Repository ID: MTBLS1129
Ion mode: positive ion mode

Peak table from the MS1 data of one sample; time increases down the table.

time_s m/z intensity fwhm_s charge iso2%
251 959.832 3.4e4 2 - -
251 657.386 3.2e4 3 - -
251 781.275 3.1e4 2 - -
251 969.352 3.0e4 2 - -
251 970.843 3.0e4 1 - -
251 563.475 2.9e4 2 - -
251 970.594 2.8e4 1 - -
251 790.069 2.8e4 2 - -
251 969.600 2.8e4 2 - -
251 656.589 2.3e4 2 - -
251 573.185 1.9e4 2 - -
251 568.937 5.8e4 2 - -
251 562.493 5.7e4 3 - -
251 569.640 5.3e4 2 - -
251 668.080 4.9e4 2 3 -
251 788.885 4.9e4 2 - -
251 659.917 4.5e4 2 - -
251 657.738 4.4e4 2 - -
251 789.085 4.3e4 2 - -
251 654.731 4.2e4 1 - -
251 567.939 4.1e4 2 - -
251 568.088 4.1e4 2 - -
251 568.496 4.0e4 2 - -
251 570.334 4.0e4 2 - -
251 661.069 3.8e4 2 2 -
251 796.699 3.8e4 2 - -
251 788.093 3.8e4 2 - -
251 566.206 3.8e4 2 - -
251 787.896 3.7e4 2 - -
251 569.210 3.6e4 2 - -
251 571.939 3.6e4 2 - -
251 562.211 3.6e4 2 - -
251 666.917 3.5e4 2 3 -
251 788.295 3.2e4 2 - -
251 648.382 3.2e4 3 2 -
251 565.783 3.2e4 1 - -
251 789.290 3.1e4 2 - -
251 789.876 3.1e4 2 - -
251 779.882 3.0e4 2 - -
251 567.786 2.9e4 1 - -
251 980.359 2.8e4 2 - -
251 659.413 2.8e4 2 - -
251 573.332 2.7e4 2 - -
251 661.889 2.6e4 2 2 -
251 575.358 2.6e4 2 - -
251 579.336 2.4e4 2 - -
251 564.476 2.4e4 2 - -
251 658.386 2.3e4 3 - -
251 663.391 2.2e4 2 - -
252 667.097 6.4e4 2 - -
252 574.789 5.3e4 2 - -
252 581.926 5.1e4 2 1 -
252 576.487 4.9e4 2 - -
252 675.912 4.7e4 2 - -
252 668.576 4.6e4 3 - -
252 796.905 4.2e4 2 - -
252 575.220 4.2e4 2 - -
252 578.790 4.1e4 2 - -
252 674.429 4.0e4 2 - -
252 797.890 3.9e4 2 - -
252 664.248 3.7e4 2 - -
252 576.352 3.7e4 2 - -
252 574.240 3.5e4 2 - -
252 582.487 3.5e4 2 1 -
252 576.635 3.2e4 2 - -
252 579.489 3.1e4 2 - -
252 805.502 3.1e4 2 - -
252 781.068 3.0e4 2 - -
252 580.946 2.9e4 2 - -
252 991.362 2.8e4 2 - -
252 574.643 2.7e4 2 - -
252 671.394 2.7e4 2 - -
252 578.486 2.6e4 2 - -
252 981.600 2.6e4 1 - -
252 577.337 2.5e4 1 - -
252 573.485 2.5e4 2 - -
252 670.392 2.4e4 2 - -
252 992.607 2.4e4 2 - -
252 798.482 2.3e4 2 - -
252 678.918 2.3e4 2 - -
252 992.852 2.2e4 2 - -
252 585.339 2.2e4 2 - -
252 676.739 2.1e4 2 - -
252 807.685 2.1e4 2 - -
252 581.216 6.2e4 3 - -
252 675.086 6.0e4 3 3 -
252 581.362 6.0e4 2 - -
252 588.220 5.7e4 2 - -
252 682.424 5.3e4 2 3 -
252 582.072 5.2e4 2 - -
252 581.790 5.0e4 2 - -
252 581.509 4.8e4 1 - -
252 674.259 4.6e4 2 3 -
252 593.953 4.3e4 2 1 -
252 582.637 4.3e4 2 - -
252 588.359 4.0e4 2 - -
252 674.919 3.8e4 2 3 -
252 797.693 3.8e4 3 - -
252 580.653 3.8e4 2 - -
252 806.694 3.6e4 2 - -
252 676.255 3.4e4 2 - -
252 582.784 3.4e4 2 - -
252 589.073 3.3e4 2 - -
252 580.801 3.3e4 2 - -
252 587.951 3.0e4 2 - -
252 585.076 3.0e4 2 - -
252 798.684 2.9e4 2 - -
252 815.298 2.9e4 2 - -
252 588.929 2.9e4 2 - -
252 578.642 2.8e4 2 - -
252 672.250 2.7e4 1 - -
252 579.635 2.6e4 2 - -
252 806.300 2.3e4 2 - -
252 682.109 2.3e4 1 - -
252 805.904 2.3e4 3 - -
252 676.898 2.2e4 2 - -
252 585.488 2.1e4 2 - -
252 589.342 1.6e4 2 - -
252 587.514 6.5e4 2 - -
252 587.655 5.8e4 2 - -
252 587.798 5.0e4 2 1 -
252 594.510 4.6e4 2 - -
252 682.257 4.4e4 2 3 -
252 586.802 4.3e4 2 - -
252 594.802 4.3e4 2 - -
252 588.508 4.2e4 2 - -
252 580.514 4.1e4 2 - -
252 586.950 4.1e4 2 - -
252 681.765 3.8e4 2 - -
252 681.604 3.4e4 2 3 -
252 591.494 3.3e4 2 - -
252 587.098 3.3e4 2 - -
252 689.111 3.3e4 2 2 -
252 587.365 3.0e4 2 - -
252 814.305 3.0e4 2 - -
252 595.362 2.8e4 2 - -
252 593.103 2.8e4 2 - -
252 815.498 2.8e4 2 - -
252 814.503 2.5e4 2 - -
252 824.106 2.4e4 2 - -
252 595.215 2.4e4 2 - -
252 590.802 2.3e4 2 - -
252 688.936 2.3e4 2 3 -
252 683.586 2.3e4 2 - -
252 815.702 2.3e4 2 - -
252 814.704 2.2e4 2 - -
252 590.953 2.2e4 2 - -
252 686.262 2.1e4 2 - -
252 815.102 2.0e4 1 - -
252 593.375 1.9e4 2 - -
252 680.401 1.8e4 2 - -
252 597.347 1.8e4 2 - -
252 700.928 1.4e4 2 - -
253 593.803 5.5e4 2 - -
253 689.761 4.3e4 2 2 -
253 689.930 3.9e4 2 - -
253 600.374 3.6e4 2 - -
253 697.097 3.6e4 2 3 -
253 593.656 3.5e4 2 - -
253 690.761 3.3e4 2 - -
253 599.526 2.9e4 2 - -
253 597.652 2.9e4 2 - -
253 601.083 2.7e4 2 - -
253 690.588 2.6e4 2 3 -
253 590.655 2.6e4 2 - -
253 696.937 2.5e4 2 3 -
253 696.437 2.2e4 2 3 -
253 595.076 2.2e4 2 - -
253 601.352 2.0e4 2 - -
253 604.354 1.9e4 2 - -
253 697.762 1.9e4 2 3 -
253 688.763 1.7e4 2 - -
253 831.918 1.7e4 2 - -
253 825.098 1.6e4 2 - -
253 693.765 1.5e4 2 - -
253 823.518 1.4e4 1 - -
253 701.409 1.4e4 2 - -
253 833.903 1.3e4 2 - -
253 606.377 5.2e4 2 1 -
253 594.653 5.0e4 2 - -
253 599.955 3.9e4 2 - -
253 600.941 3.7e4 3 - -
253 600.657 3.7e4 2 - -
253 607.231 3.3e4 2 - -
253 605.814 3.2e4 2 - -
253 601.502 3.2e4 2 - -
253 601.647 2.9e4 2 - -
253 599.669 2.7e4 2 - -
253 605.961 2.7e4 2 - -
253 605.672 2.6e4 2 - -
253 705.264 2.5e4 2 3 -
253 609.656 2.5e4 2 - -
253 703.784 2.4e4 2 - -
253 607.656 2.4e4 2 - -
253 690.110 2.4e4 2 - -
253 599.813 2.1e4 2 - -
253 696.618 2.0e4 2 - -
253 832.912 1.9e4 2 - -
253 609.358 1.7e4 1 - -
253 833.311 1.5e4 2 - -
253 615.816 1.5e4 2 - -
253 840.923 1.5e4 1 - -
253 840.727 1.5e4 2 - -
253 842.116 1.3e4 2 - -
253 619.387 1.3e4 2 - -
253 850.917 1.1e4 2 - -
253 612.815 4.6e4 3 - -
253 606.521 4.0e4 2 - -
253 612.669 3.8e4 2 - -
253 600.805 3.7e4 2 1 -
253 613.380 3.3e4 2 - -
253 606.948 3.1e4 3 - -
253 711.775 2.9e4 2 1 -
253 612.966 2.9e4 2 - -
253 606.811 2.9e4 2 - -
253 704.434 2.8e4 2 3 -
253 611.963 2.7e4 2 - -
253 613.665 2.6e4 2 - -
253 619.815 2.5e4 3 - -
253 619.115 2.4e4 2 - -
253 612.115 2.4e4 2 - -
253 704.272 2.3e4 2 3 -
253 612.530 2.3e4 2 - -
253 618.816 2.3e4 2 - -
253 607.809 2.1e4 2 - -
253 616.659 2.0e4 2 - -
253 607.941 2.0e4 2 - -
253 606.233 1.9e4 1 - -
253 606.112 1.8e4 2 - -
253 712.109 1.7e4 2 - -
253 712.595 1.6e4 2 - -
253 841.919 1.6e4 2 - -
253 850.723 1.5e4 2 - -
253 711.610 1.5e4 2 3 -
253 609.960 1.5e4 2 - -
253 718.451 1.4e4 2 - -
253 841.521 1.3e4 2 - -
253 272.933 9.7e3 20 - -
254 613.524 3.2e4 2 - -
254 618.959 2.9e4 2 1 -
254 719.282 1.9e4 2 2 -
254 719.110 1.7e4 2 3 -
254 710.947 1.6e4 2 3 -
254 620.512 1.6e4 2 - -
254 726.449 1.5e4 2 3 -
254 620.364 1.5e4 3 - -
254 616.509 1.4e4 2 - -
254 718.286 1.3e4 2 2 -
254 726.621 1.3e4 2 - -
254 624.541 1.3e4 2 - -
254 631.391 1.2e4 2 - -
254 620.090 1.1e4 2 - -
254 621.363 1.1e4 1 - -
254 727.280 1.1e4 2 - -
254 626.239 1.1e4 2 - -
254 625.387 2.1e4 2 - -
254 631.678 2.1e4 2 1 -
254 626.098 2.1e4 1 - -
254 625.246 2.1e4 2 - -
254 625.820 1.8e4 2 - -
254 624.683 1.6e4 1 - -
254 624.825 1.5e4 2 - -
254 631.826 1.5e4 2 - -
254 626.665 1.4e4 2 - -
254 632.390 1.3e4 2 - -
254 719.942 1.3e4 2 - -
254 718.631 1.3e4 2 - -
254 632.245 1.2e4 2 - -
254 632.533 1.2e4 2 - -
254 725.787 1.1e4 2 - -
254 631.975 1.0e4 2 - -
254 733.947 9.3e3 2 - -
254 868.531 8.8e3 2 - -
254 637.831 1.4e4 2 - -
254 630.977 1.2e4 1 - -
254 638.537 1.1e4 2 - -
254 741.297 1.1e4 2 - -
254 741.126 1.0e4 2 - -
254 625.103 1.0e4 2 - -
254 635.521 8.9e3 2 - -
254 628.667 8.7e3 1 - -
254 885.550 8.5e3 1 - -
254 636.373 6.6e3 2 - -
254 644.396 7.2e3 2 - -
254 650.404 7.2e3 2 - -
255 656.840 7.3e3 1 - -
255 644.118 6.9e3 2 - -
255 177.951 5.6e3 18 - -
255 656.694 6.1e3 1 - -
255 455.289 1.6e4 2 - -
256 851.868 8.3e3 3 - -
256 439.164 6.3e3 3 - -
257 479.141 3.3e4 3 1 104
257 851.712 7.7e3 4 - -
257 429.243 7.0e3 2 - -
257 470.134 6.8e3 2 - -
257 202.215 1.2e4 2 - -
257 398.343 6.6e3 2 - -
258 290.072 9.4e3 4 - -
259 353.228 8.6e3 3 1 -
259 261.110 5.0e4 3 1 -
260 262.236 1.4e4 2 - -
261 199.181 2.7e4 3 - -
262 558.362 4.4e4 2 1 -
262 738.434 5.5e3 3 1 -
263 488.295 1.1e4 3 1 -
263 412.284 3.7e4 2 1 -
263 430.294 2.9e4 2 1 7
263 252.633 2.0e4 3 - -
263 504.262 1.2e4 3 1 -
263 414.297 6.2e3 3 - -
264 246.151 1.7e4 4 - -
265 216.098 5.7e3 3 - -
270 218.151 5.8e3 4 - -
271 279.093 5.2e4 2 1 -
271 298.041 4.5e4 1 - -
271 198.939 1.8e4 1 - -
271 188.919 1.7e4 2 - -
271 316.049 1.3e4 1 - -
271 318.873 1.1e4 1 - -
271 231.907 1.1e4 23 - -
271 273.955 8.1e3 6 - -
272 255.945 1.2e4 2 - -
272 255.942 1.2e4 9 - -
272 194.156 7.7e3 2 - -
272 141.958 5.5e3 30 - -
274 143.996 3.3e4 107 - -
274 557.219 8.4e3 3 - -
274 272.936 8.1e3 2 - -
276 287.170 8.3e3 3 - -
276 236.999 6.2e3 7 - -
276 287.173 9.0e3 3 - -
277 272.933 9.2e3 8 - -
277 367.135 6.5e3 3 - -
278 126.990 5.6e3 18 - -
279 250.177 1.7e4 7 - -
279 128.950 1.5e4 124 - -
279 128.018 1.1e4 123 - -
279 255.945 1.2e4 9 - -
279 160.986 8.5e3 106 - -
280 218.151 6.0e3 26 - -
280 301.073 5.7e3 63 - -
282 255.942 1.1e4 3 - -
282 271.188 1.2e4 3 - -
283 225.195 4.1e4 3 - -
283 223.063 1.7e4 3 - -
283 325.027 8.0e3 3 - -
283 126.990 5.7e3 5 - -
283 225.041 5.3e3 3 - -
284 292.153 1.9e4 3 1 -
284 292.150 2.0e4 4 - -
285 177.952 5.3e3 58 - -
285 142.977 3.9e4 125 - -
285 156.041 1.1e4 123 2 -
285 165.046 7.4e3 42 - -
286 236.999 6.6e3 29 - -
286 126.990 6.2e3 8 - -
286 359.289 5.4e3 2 - -
288 255.945 1.3e4 3 - -
288 82.014 7.2e3 76 - -
288 255.942 1.2e4 5 - -
288 369.105 9.7e3 3 1 -
288 208.943 7.2e3 105 - -
290 123.040 1.4e4 124 - -
290 355.262 3.2e4 3 1 -
290 373.272 1.1e4 3 1 -
290 353.156 9.1e3 3 - -
291 309.132 2.8e4 2 1 -
291 365.276 5.8e3 3 - -
294 255.945 1.2e4 8 - -
294 299.183 3.5e4 3 1 -
294 130.966 2.9e4 107 - -
294 472.298 6.5e3 3 1 -
294 414.300 4.6e4 3 1 -
294 488.268 7.0e3 3 1 -
294 472.303 6.5e3 2 1 -
295 230.246 4.9e4 3 1 -
296 158.961 1.2e4 116 - -
296 97.992 4.8e4 108 - -
297 237.002 5.7e3 3 - -
298 344.219 6.1e3 3 - -
298 288.287 9.8e3 7 1 -
299 385.303 5.9e3 3 1 -
299 288.291 8.6e3 2 1 -
299 245.077 6.7e3 3 - -
299 134.117 6.0e3 122 - -
301 279.093 5.2e4 1 - -
301 298.042 4.0e4 1 - -
301 88.951 2.5e4 2 - -
301 241.977 2.2e4 2 - -
301 188.918 1.6e4 2 - -
301 316.053 1.3e4 2 - -
301 101.949 1.2e4 51 - -
301 318.872 1.1e4 2 - -
301 231.907 9.8e3 68 - -
301 316.928 9.7e3 1 - -
301 100.111 6.4e3 1 - -
301 77.038 6.3e3 2 - -
301 414.299 3.9e4 3 1 4
301 167.012 1.9e4 120 - -
